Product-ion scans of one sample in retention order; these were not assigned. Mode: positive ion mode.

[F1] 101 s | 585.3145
<peaks>
285.102,4
368.174,10
385.203,12
425.197,6
439.212,6
467.206,6
468.209,4
567.306,4
585.318,100
</peaks>

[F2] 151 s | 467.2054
<peaks>
211.067,2
241.113,7
257.106,2
282.101,4
285.102,4
324.113,10
449.196,22
450.199,7
467.208,100
</peaks>

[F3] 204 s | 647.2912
<peaks>
647.232,5
647.294,100
</peaks>

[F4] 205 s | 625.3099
<peaks>
508.268,6
525.296,3
562.280,4
607.304,8
608.301,4
622.027,15
622.265,6
625.312,100
</peaks>

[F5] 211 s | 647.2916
<peaks>
647.233,9
647.294,100
</peaks>

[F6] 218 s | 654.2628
<peaks>
241.063,3
254.038,4
272.048,3
355.118,7
408.155,4
419.139,4
424.157,3
454.146,4
537.224,11
538.224,6
554.250,10
555.252,4
608.260,4
619.233,5
625.235,3
636.254,6
637.251,6
649.310,5
650.310,6
651.228,6
652.267,4
654.265,100
</peaks>

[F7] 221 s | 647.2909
<peaks>
647.236,8
647.296,100
</peaks>

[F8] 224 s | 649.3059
<peaks>
647.294,19
649.310,100
</peaks>

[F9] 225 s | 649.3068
<peaks>
265.012,1
283.108,1
647.232,1
647.295,15
649.311,100
</peaks>

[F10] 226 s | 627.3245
<peaks>
368.176,11
385.203,32
386.209,8
439.214,7
440.215,5
440.381,7
467.207,12
468.211,9
510.287,5
605.289,9
606.286,8
607.301,7
609.317,7
623.303,5
624.281,8
625.312,32
627.328,100
</peaks>

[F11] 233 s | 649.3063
<peaks>
647.296,88
649.310,100
</peaks>

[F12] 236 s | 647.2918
<peaks>
629.279,1
630.278,1
647.294,100
</peaks>

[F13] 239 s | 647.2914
<peaks>
647.245,2
647.295,100
</peaks>

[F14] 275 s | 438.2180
<peaks>
224.090,6
305.111,4
406.194,100
407.197,25
408.198,6
438.220,11
</peaks>

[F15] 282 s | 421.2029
<peaks>
196.096,7
222.100,6
223.104,8
239.100,5
277.117,7
335.145,9
348.151,7
377.192,9
403.196,6
404.202,7
421.205,100
</peaks>

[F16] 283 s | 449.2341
<peaks>
167.117,10
221.128,2
249.121,3
267.131,9
278.146,3
305.110,3
449.236,100
</peaks>

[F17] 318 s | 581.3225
<peaks>
201.124,6
265.116,5
267.133,9
339.202,8
365.214,20
465.228,4
581.325,100
</peaks>

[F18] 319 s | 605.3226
<peaks>
323.204,6
367.228,9
423.221,5
605.326,100
</peaks>

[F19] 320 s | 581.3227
<peaks>
267.135,12
339.198,9
365.217,19
385.243,5
439.216,6
465.231,6
581.326,100
</peaks>

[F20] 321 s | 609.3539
<peaks>
167.118,5
267.132,4
365.215,10
368.237,4
605.326,23
606.327,25
607.331,6
609.356,100
</peaks>

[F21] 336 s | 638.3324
<peaks>
237.054,7
239.072,19
255.064,5
257.078,5
405.211,13
421.175,12
606.310,100
607.314,54
608.314,13
638.336,69
</peaks>

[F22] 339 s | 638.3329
<peaks>
224.089,4
237.055,6
239.071,12
240.074,4
255.063,4
324.188,4
405.209,10
421.174,7
422.174,4
505.225,4
606.310,100
607.312,33
608.313,9
638.335,75
</peaks>

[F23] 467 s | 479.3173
<peaks>
237.195,9
251.163,5
265.117,12
337.208,5
479.319,100
</peaks>

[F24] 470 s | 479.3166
<peaks>
237.194,12
265.117,3
337.210,4
479.319,100
</peaks>

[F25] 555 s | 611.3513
<peaks>
261.110,6
299.161,100
300.165,23
317.172,81
318.173,21
339.157,4
</peaks>

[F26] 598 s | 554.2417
<peaks>
518.228,4
520.267,4
536.236,18
537.237,5
554.246,100
</peaks>

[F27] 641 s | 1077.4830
<peaks>
990.455,7
1015.447,5
1033.463,5
1034.472,4
1059.479,5
1061.482,4
1077.489,100
</peaks>

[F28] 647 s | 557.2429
<peaks>
200.951,7
301.143,10
494.283,7
545.734,6
554.237,16
554.739,23
557.245,100
</peaks>

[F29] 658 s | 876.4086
<peaks>
577.261,3
628.299,2
729.361,5
730.366,2
731.343,2
757.357,4
758.360,2
770.386,2
775.365,16
776.370,8
777.376,5
778.380,2
814.412,13
815.417,9
816.428,5
832.387,11
833.390,8
834.396,2
836.356,2
858.402,10
859.405,5
876.414,100
</peaks>

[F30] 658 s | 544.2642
<peaks>
541.397,100
542.399,45
544.266,21
</peaks>

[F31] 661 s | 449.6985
<peaks>
157.066,20
199.113,26
351.152,18
373.164,17
374.155,41
374.657,14
393.679,100
394.180,64
394.683,13
396.167,77
396.670,42
397.169,19
406.685,18
415.691,83
416.193,30
416.695,16
424.679,34
425.184,29
437.686,32
446.691,91
447.193,33
447.694,21
</peaks>

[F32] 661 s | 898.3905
<peaks>
555.216,5
810.342,100
811.345,52
812.349,12
836.361,3
854.369,43
855.370,22
856.374,7
898.396,17
</peaks>

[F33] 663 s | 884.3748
<peaks>
555.220,6
685.338,6
761.349,8
778.382,6
804.325,8
810.343,64
811.347,33
812.350,17
822.346,7
823.352,8
840.355,100
841.357,57
842.363,12
854.370,12
855.375,9
862.400,9
876.413,12
877.422,7
878.424,16
879.422,11
880.427,8
884.379,37
</peaks>

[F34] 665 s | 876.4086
<peaks>
526.224,1
577.261,2
628.296,1
729.362,3
730.368,1
731.346,1
757.353,4
758.358,1
770.389,3
771.389,1
775.366,13
776.369,8
777.374,2
814.414,11
815.415,7
816.416,2
832.385,8
833.390,4
834.394,2
858.403,9
859.409,3
876.414,100
</peaks>

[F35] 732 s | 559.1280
<peaks>
207.032,6
208.032,4
209.029,3
223.064,5
224.065,4
225.061,4
266.998,8
268.000,6
268.997,5
269.997,1
281.051,9
282.051,4
283.048,5
300.059,1
343.011,1
355.070,5
356.071,6
357.065,7
358.067,3
359.064,2
554.370,2
559.130,100
</peaks>

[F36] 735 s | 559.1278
<peaks>
207.033,5
216.942,5
223.063,8
224.064,5
225.062,7
267.000,7
267.999,6
268.995,6
281.050,9
282.055,4
355.068,6
356.069,15
357.066,8
358.066,5
559.130,100
</peaks>

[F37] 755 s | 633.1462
<peaks>
147.067,1
207.033,4
208.033,1
223.064,6
224.065,3
225.062,1
266.999,9
267.999,3
268.997,4
269.998,1
281.051,6
282.051,3
283.049,2
285.009,1
341.018,3
342.017,2
343.015,2
355.069,11
356.070,7
357.067,8
358.068,2
633.149,100
</peaks>

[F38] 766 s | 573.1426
<peaks>
147.069,4
207.033,6
208.032,3
223.067,5
237.079,16
238.081,8
239.077,4
240.080,3
266.999,9
267.998,8
268.997,5
281.051,16
282.052,12
283.049,7
299.063,3
301.209,5
343.015,3
355.070,9
356.067,10
357.066,6
358.067,3
573.145,100
</peaks>

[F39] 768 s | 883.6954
<peaks>
200.954,5
336.927,5
411.187,5
881.703,25
883.700,100
</peaks>

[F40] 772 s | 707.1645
<peaks>
207.033,3
223.064,5
224.065,2
225.062,1
266.999,6
268.000,2
268.996,2
281.051,7
282.051,4
283.049,2
299.062,1
341.017,9
342.018,5
343.015,3
355.069,12
356.070,7
357.067,6
358.067,1
359.027,1
429.088,1
430.089,1
707.168,100
</peaks>

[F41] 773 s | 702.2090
<peaks>
147.068,5
207.033,17
223.064,28
224.065,5
266.999,38
267.999,8
268.996,6
281.051,49
282.052,9
283.049,4
285.010,6
297.082,5
341.017,55
342.018,14
343.016,9
355.070,100
356.070,26
357.068,14
359.028,6
371.101,7
429.089,11
430.089,4
</peaks>

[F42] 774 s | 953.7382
<peaks>
158.966,3
200.953,3
226.952,5
297.296,6
298.300,3
445.336,3
950.818,3
953.743,100
</peaks>

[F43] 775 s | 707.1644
<peaks>
207.033,4
223.064,5
224.065,2
266.999,9
268.000,3
268.997,3
281.051,9
282.052,3
283.049,3
341.018,10
342.018,6
343.015,6
344.015,1
355.070,13
356.070,10
357.067,7
358.069,2
359.029,2
429.087,2
430.089,1
431.087,1
707.168,100
</peaks>

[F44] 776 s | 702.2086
<peaks>
147.067,8
207.033,18
221.085,7
223.064,25
224.066,5
266.999,42
268.000,7
268.996,5
281.051,48
282.051,11
285.009,5
297.081,5
299.061,7
341.017,54
342.018,15
343.015,9
355.069,100
356.070,24
357.067,15
359.027,8
371.100,7
429.088,11
</peaks>

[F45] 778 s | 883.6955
<peaks>
200.953,7
336.924,3
771.677,3
783.695,3
881.704,30
883.701,100
</peaks>

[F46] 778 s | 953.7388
<peaks>
158.965,2
193.053,2
200.951,3
226.951,3
277.146,2
297.295,3
298.297,2
311.312,3
549.440,2
953.745,100
</peaks>

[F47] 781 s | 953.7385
<peaks>
158.966,2
200.952,2
226.951,3
297.295,3
311.315,3
315.306,2
414.269,2
529.427,2
548.437,3
953.743,100
</peaks>

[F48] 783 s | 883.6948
<peaks>
158.965,7
200.952,7
226.951,7
352.916,4
413.266,15
414.266,5
881.703,27
883.701,100
</peaks>

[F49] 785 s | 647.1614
<peaks>
207.033,4
208.033,2
209.030,2
223.064,4
237.079,14
238.080,5
239.077,4
266.999,11
267.999,5
268.996,4
281.051,10
282.052,5
283.050,4
285.010,2
341.017,6
342.018,4
343.016,3
355.069,18
356.070,10
357.067,9
358.067,3
647.165,100
</peaks>

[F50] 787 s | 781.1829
<peaks>
147.067,2
207.033,3
223.064,5
224.064,2
266.999,7
268.000,2
268.997,2
281.051,10
282.051,5
283.049,3
341.017,12
342.018,5
343.015,3
355.069,22
356.070,10
357.068,7
358.067,2
371.100,2
429.088,3
430.088,2
431.085,2
781.186,100
</peaks>

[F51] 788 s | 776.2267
<peaks>
147.067,7
207.033,13
223.064,20
266.999,28
268.000,6
281.051,48
282.052,10
283.049,5
285.010,4
297.082,4
299.062,6
341.017,50
342.018,12
343.015,7
355.069,100
356.070,30
357.067,16
359.027,5
371.101,10
415.036,4
429.087,15
430.089,6
</peaks>

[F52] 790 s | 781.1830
<peaks>
147.067,2
207.033,5
221.084,2
223.064,7
224.064,2
266.999,9
267.999,4
268.996,3
281.051,15
282.052,4
283.049,3
299.062,2
341.017,14
342.018,7
343.015,5
355.069,26
356.070,13
357.067,10
358.067,3
371.100,3
429.088,4
781.186,100
</peaks>

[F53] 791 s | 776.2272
<peaks>
147.068,9
207.032,15
223.063,20
266.999,30
281.051,46
282.053,10
283.048,8
285.007,5
297.083,6
299.062,8
341.017,44
342.017,11
343.016,8
355.069,100
356.070,25
357.067,20
359.027,6
371.100,14
373.098,5
415.036,7
429.088,16
431.088,4
</peaks>

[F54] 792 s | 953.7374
<peaks>
158.966,1
200.954,3
226.952,3
263.094,2
297.297,3
298.300,2
311.311,2
431.284,1
446.333,1
529.427,2
697.615,1
949.823,2
953.744,100
</peaks>

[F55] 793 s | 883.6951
<peaks>
158.964,2
200.951,3
226.951,6
881.704,34
883.700,100
</peaks>

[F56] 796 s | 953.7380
<peaks>
158.965,2
179.002,2
193.018,1
193.055,2
200.953,1
226.952,4
263.095,2
277.148,1
297.297,5
298.300,2
311.313,3
312.320,1
329.244,1
381.390,1
439.220,1
445.333,2
530.427,2
546.868,2
949.825,2
951.823,2
953.744,100
</peaks>

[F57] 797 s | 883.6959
<peaks>
200.953,4
226.953,3
329.242,2
439.219,4
783.687,2
881.705,29
883.701,100
</peaks>

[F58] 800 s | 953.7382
<peaks>
158.965,1
179.002,2
193.016,2
193.054,3
200.954,2
216.945,1
226.951,2
237.081,1
297.296,3
311.312,2
445.334,1
529.430,1
530.434,2
531.426,2
546.863,2
951.821,1
953.743,100
</peaks>

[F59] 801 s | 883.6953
<peaks>
158.965,4
200.953,2
771.664,3
881.705,31
883.700,100
</peaks>

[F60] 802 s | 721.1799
<peaks>
207.033,3
221.084,2
223.064,3
237.079,15
238.080,7
239.077,3
266.999,8
267.999,4
268.997,3
281.051,8
282.052,4
283.049,3
341.017,15
342.018,9
343.016,8
355.069,16
356.070,12
357.067,9
358.068,2
429.087,3
431.087,2
721.183,100
</peaks>

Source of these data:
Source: Streptomyces
MS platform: Bruker maXis ESI Quadrupole TOF
Extract: methanol, solid phase extraction
Material: agar culture extract
Medium: YPM agar
Accession: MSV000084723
